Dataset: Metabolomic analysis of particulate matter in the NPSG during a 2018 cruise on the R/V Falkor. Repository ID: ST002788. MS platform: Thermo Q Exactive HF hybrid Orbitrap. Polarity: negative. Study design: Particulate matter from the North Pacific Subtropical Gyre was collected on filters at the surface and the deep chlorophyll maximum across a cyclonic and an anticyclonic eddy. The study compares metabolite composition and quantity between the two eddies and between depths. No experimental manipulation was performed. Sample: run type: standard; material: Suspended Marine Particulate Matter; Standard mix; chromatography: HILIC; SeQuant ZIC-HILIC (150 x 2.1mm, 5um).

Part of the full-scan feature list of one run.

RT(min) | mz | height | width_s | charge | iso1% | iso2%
5.30 | 187.061 | 2.2e5 | 22 | - | - | -
5.30 | 202.073 | 2.2e5 | 16 | - | - | -
5.30 | 93.008 | 2.1e5 | 12 | - | - | -
5.30 | 119.060 | 2.1e5 | 7 | - | - | -
5.30 | 165.078 | 2.0e5 | 10 | - | - | -
5.30 | 135.030 | 1.9e5 | 19 | - | - | -
5.30 | 137.035 | 1.7e5 | 16 | - | - | -
5.30 | 183.067 | 1.7e5 | 10 | - | - | -
5.30 | 200.173 | 1.4e5 | 15 | - | - | -
5.30 | 117.091 | 9.8e4 | 6 | - | - | -
5.31 | 213.073 | 1.5e5 | 11 | - | - | -
5.34 | 214.080 | 2.0e5 | 20 | - | - | -
5.34 | 61.009 | 1.9e5 | 55 | - | - | -
5.34 | 315.145 | 1.4e5 | 15 | - | - | -
5.34 | 80.011 | 1.0e5 | 24 | - | - | -
5.36 | 121.051 | 6.2e5 | 4 | - | - | -
5.36 | 118.040 | 6.0e5 | 4 | - | - | -
5.36 | 133.051 | 4.1e5 | 14 | - | - | -
5.36 | 81.045 | 4.1e5 | 16 | - | - | -
5.36 | 60.947 | 2.6e5 | 302 | - | - | -
5.36 | 60.978 | 1.3e5 | 5 | - | - | -
5.37 | 60.967 | 6.1e5 | 12 | - | - | -
5.37 | 95.024 | 2.5e5 | 5 | - | - | -
5.37 | 96.008 | 1.4e5 | 28 | - | - | -
5.37 | 150.030 | 1.1e5 | 4 | - | - | -
5.37 | 199.097 | 1.1e5 | 18 | - | - | -
5.39 | 263.114 | 1.3e5 | 14 | - | - | -
5.40 | 215.045 | 2.1e5 | 14 | - | - | -
5.40 | 311.169 | 1.1e5 | 18 | - | - | -
5.42 | 61.017 | 7.7e5 | 5 | - | - | -
5.42 | 110.035 | 4.5e5 | 16 | - | - | -
5.42 | 138.066 | 3.7e5 | 9 | - | - | -
5.42 | 74.024 | 1.5e5 | 9 | - | - | -
5.44 | 347.172 | 1.9e5 | 128 | - | - | -
5.44 | 61.004 | 1.7e5 | 27 | - | - | -
5.44 | 100.039 | 1.5e5 | 22 | - | - | -
5.44 | 226.083 | 1.4e5 | 5 | - | - | -
5.44 | 152.046 | 1.0e5 | 8 | - | - | -
5.45 | 99.044 | 2.4e5 | 66 | - | - | -
5.45 | 257.103 | 1.6e5 | 16 | - | - | -
5.47 | 227.295 | 1.9e5 | 12 | - | - | -
5.48 | 200.173 | 1.1e5 | 10 | - | - | -
5.50 | 65.013 | 7.9e5 | 6 | - | - | -
5.50 | 82.029 | 7.3e5 | 4 | - | - | -
5.50 | 86.024 | 5.2e5 | 20 | - | - | -
5.50 | 111.055 | 4.0e5 | 13 | - | - | -
5.50 | 114.019 | 2.8e5 | 16 | - | - | -
5.50 | 75.008 | 2.0e5 | 44 | - | - | -
5.50 | 169.086 | 1.1e5 | 20 | - | - | -
5.51 | 157.086 | 1.4e5 | 28 | - | - | -
5.51 | 278.133 | 1.4e5 | 31 | - | - | -
5.53 | 116.024 | 1.2e5 | 8 | - | - | -
5.54 | 60.957 | 2.7e5 | 13 | - | - | -
5.54 | 226.054 | 1.2e5 | 6 | - | - | -
5.54 | 261.135 | 1.1e5 | 7 | - | - | -
5.56 | 229.144 | 1.3e5 | 30 | - | - | -
5.57 | 157.015 | 1.2e5 | 22 | - | - | -
5.57 | 299.114 | 1.2e5 | 7 | - | - | -
5.57 | 245.140 | 1.1e5 | 15 | - | - | -
5.59 | 275.151 | 1.5e5 | 29 | - | - | -
5.59 | 227.129 | 1.4e5 | 87 | - | - | -
5.59 | 83.049 | 1.1e5 | 10 | - | - | -
5.61 | 227.299 | 1.6e5 | 7 | - | - | -
5.61 | 215.045 | 1.3e5 | 11 | - | - | -
5.61 | 233.191 | 1.1e5 | 12 | - | - | -
5.64 | 61.009 | 1.5e5 | 10 | - | - | -
5.65 | 118.040 | 5.5e5 | 8 | - | - | -
5.65 | 133.051 | 4.1e5 | 9 | - | - | -
5.65 | 60.975 | 1.6e5 | 23 | - | - | -
5.65 | 191.092 | 1.3e5 | 15 | - | - | -
5.65 | 135.056 | 1.1e5 | 9 | - | - | -
5.65 | 243.088 | 1.1e5 | 13 | - | - | -
5.68 | 131.035 | 5.3e5 | 7 | - | - | -
5.68 | 148.051 | 4.0e5 | 8 | - | - | -
5.68 | 79.956 | 2.3e5 | 20 | - | - | -
5.68 | 93.008 | 2.0e5 | 7 | - | - | -
5.70 | 65.013 | 5.1e5 | 6 | - | - | -
5.70 | 68.013 | 4.7e5 | 5 | - | - | -
5.70 | 87.008 | 4.5e5 | 138 | - | - | -
5.70 | 146.071 | 2.4e5 | 10 | - | - | -
5.70 | 311.169 | 1.2e5 | 12 | - | - | -
5.70 | 137.035 | 1.1e5 | 9 | - | - | -
5.71 | 96.976 | 1.7e5 | 15 | - | - | -
5.71 | 61.009 | 1.7e5 | 15 | - | - | -
5.71 | 60.016 | 1.2e5 | 7 | - | - | -
5.73 | 227.294 | 1.8e5 | 17 | - | - | -
5.74 | 120.056 | 6.5e5 | 9 | - | - | -
5.74 | 345.156 | 1.2e5 | 18 | - | - | -
5.74 | 215.165 | 1.1e5 | 17 | - | - | -
5.76 | 194.905 | 1.3e5 | 38 | - | - | -
5.77 | 136.076 | 1.4e5 | 58 | - | - | -
5.79 | 60.870 | 5.4e5 | 12 | - | - | -
5.80 | 243.088 | 1.0e5 | 8 | - | - | -
5.82 | 273.098 | 1.6e5 | 62 | - | - | -
5.82 | 80.011 | 1.1e5 | 18 | - | - | -
5.83 | 134.960 | 1.1e5 | 15 | - | - | -
5.83 | 141.001 | 1.0e5 | 19 | - | - | -
5.86 | 89.023 | 6.9e5 | 27 | - | - | -
5.86 | 60.870 | 5.2e5 | 9 | - | - | -
5.86 | 120.056 | 5.1e5 | 13 | - | - | -
5.86 | 118.040 | 3.9e5 | 17 | - | - | -
5.86 | 61.004 | 1.9e5 | 5 | - | - | -
5.86 | 146.035 | 1.4e5 | 9 | - | - | -
5.88 | 90.009 | 1.2e5 | 15 | - | - | -
5.88 | 287.114 | 1.2e5 | 18 | - | - | -
5.89 | 271.119 | 1.9e5 | 72 | - | - | -
5.89 | 172.062 | 1.5e5 | 14 | - | - | -
5.91 | 229.108 | 1.5e5 | 59 | - | - | -
5.91 | 183.067 | 1.0e5 | 10 | - | - | -
5.92 | 289.130 | 4.4e5 | 255 | - | - | -
5.92 | 239.140 | 1.6e5 | 15 | - | - | -
5.92 | 363.167 | 1.0e5 | 7 | - | - | -
5.94 | 275.114 | 2.9e5 | 16 | - | - | -
5.94 | 134.071 | 2.2e5 | 11 | - | - | -
5.94 | 245.140 | 1.8e5 | 22 | - | - | -
5.94 | 137.035 | 1.7e5 | 13 | - | - | -
5.94 | 227.294 | 1.7e5 | 6 | - | - | -
5.94 | 108.056 | 1.7e5 | 12 | - | - | -
5.94 | 305.125 | 1.6e5 | 12 | - | - | -
5.94 | 157.015 | 1.4e5 | 31 | - | - | -
5.94 | 225.089 | 1.3e5 | 12 | - | - | -
5.94 | 119.060 | 1.1e5 | 15 | - | - | -
5.94 | 128.034 | 1.0e5 | 7 | - | - | -
5.94 | 160.051 | 1.0e5 | 13 | - | - | -
5.94 | 154.087 | 1.0e5 | 6 | - | - | -
5.94 | 94.004 | 1.0e5 | 5 | - | - | -
5.96 | 125.035 | 1.7e5 | 8 | - | - | -
5.96 | 256.947 | 1.4e5 | 5 | - | - | -
5.96 | 180.958 | 1.3e5 | 26 | - | - | -
5.96 | 169.086 | 1.0e5 | 13 | - | - | -
5.97 | 145.051 | 7.5e5 | 11 | - | - | -
5.97 | 92.024 | 6.5e5 | 10 | - | - | -
5.97 | 82.029 | 5.8e5 | 11 | - | - | -
5.97 | 65.013 | 5.3e5 | 15 | - | - | -
5.97 | 121.051 | 4.9e5 | 11 | - | - | -
5.97 | 68.013 | 4.9e5 | 8 | - | - | -
5.97 | 171.067 | 4.9e5 | 13 | - | - | -
5.97 | 163.062 | 4.5e5 | 7 | - | - | -
5.97 | 150.066 | 4.0e5 | 11 | - | - | -
5.97 | 111.055 | 3.8e5 | 15 | - | - | -
5.97 | 66.009 | 3.5e5 | 7 | - | - | -
5.97 | 110.035 | 3.1e5 | 11 | - | - | -
5.97 | 108.019 | 2.6e5 | 15 | - | - | -
5.97 | 124.051 | 2.6e5 | 20 | - | - | -
5.97 | 138.066 | 2.6e5 | 6 | - | - | -
5.97 | 99.019 | 2.3e5 | 15 | - | - | -
5.97 | 98.024 | 2.3e5 | 19 | - | - | -
5.97 | 96.056 | 2.2e5 | 15 | - | - | -
5.97 | 121.040 | 1.9e5 | 9 | - | - | -
5.97 | 138.019 | 1.1e5 | 14 | - | - | -
5.97 | 165.078 | 1.0e5 | 9 | - | - | -
5.99 | 148.051 | 4.1e5 | 14 | - | - | -
5.99 | 136.051 | 4.0e5 | 11 | - | - | -
5.99 | 133.051 | 3.7e5 | 11 | - | - | -
5.99 | 157.051 | 3.5e5 | 11 | - | - | -
5.99 | 107.024 | 3.0e5 | 11 | - | - | -
5.99 | 93.008 | 1.7e5 | 15 | - | - | -
5.99 | 161.046 | 1.0e5 | 12 | - | - | -
6.00 | 217.072 | 1.1e5 | 18 | - | - | -
6.00 | 191.093 | 1.0e5 | 18 | - | - | -
6.00 | 164.082 | 9.9e4 | 14 | - | - | -
6.02 | 60.967 | 4.9e5 | 6 | - | - | -
6.03 | 61.027 | 2.0e5 | 4 | - | - | -
6.03 | 315.146 | 1.3e5 | 43 | - | - | -
6.03 | 76.003 | 1.1e5 | 10 | - | - | -
6.05 | 130.086 | 3.8e5 | 21 | - | - | -
6.05 | 157.086 | 1.3e5 | 68 | - | - | -
6.05 | 215.165 | 1.1e5 | 7 | - | - | -
6.08 | 105.045 | 5.7e5 | 4 | - | - | -
6.08 | 111.019 | 2.2e5 | 18 | - | - | -
6.08 | 198.078 | 1.8e5 | 16 | - | - | -
6.09 | 60.870 | 5.0e5 | 9 | - | - | -
6.09 | 61.027 | 2.5e5 | 7 | - | - | -
6.09 | 239.140 | 1.3e5 | 30 | - | - | -
6.09 | 194.905 | 1.2e5 | 21 | - | - | -
6.09 | 199.134 | 1.1e5 | 11 | - | - | -
6.09 | 191.975 | 1.0e5 | 8 | - | - | -
6.11 | 97.065 | 2.5e5 | 24 | - | - | -
6.11 | 215.074 | 1.9e5 | 78 | - | - | -
6.12 | 61.017 | 6.1e5 | 5 | - | - | -
6.12 | 60.974 | 1.8e5 | 65 | - | - | -
6.12 | 213.073 | 1.5e5 | 9 | - | - | -
6.12 | 275.150 | 1.5e5 | 35 | - | - | -
6.14 | 257.103 | 1.7e5 | 78 | - | - | -
6.15 | 135.970 | 3.5e5 | 45 | - | - | -
6.15 | 257.140 | 1.6e5 | 22 | - | - | -
6.15 | 227.092 | 1.2e5 | 20 | - | - | -
6.15 | 256.947 | 1.0e5 | 8 | - | - | -
6.17 | 71.013 | 9.8e4 | 5 | - | - | -
6.18 | 83.049 | 1.3e5 | 15 | - | - | -
6.18 | 319.141 | 1.1e5 | 6 | - | - | -
6.20 | 227.293 | 1.8e5 | 40 | - | - | -
6.20 | 303.145 | 1.6e5 | 77 | - | - | -
6.21 | 345.156 | 1.1e5 | 11 | - | - | -
6.23 | 61.002 | 3.3e5 | 14 | - | - | -
6.23 | 60.979 | 1.3e5 | 20 | - | - | -
6.23 | 60.974 | 1.3e5 | 8 | - | - | -
6.24 | 291.145 | 2.6e5 | 111 | - | - | -
6.24 | 102.055 | 1.2e5 | 36 | - | - | -
6.24 | 169.086 | 1.0e5 | 5 | - | - | -
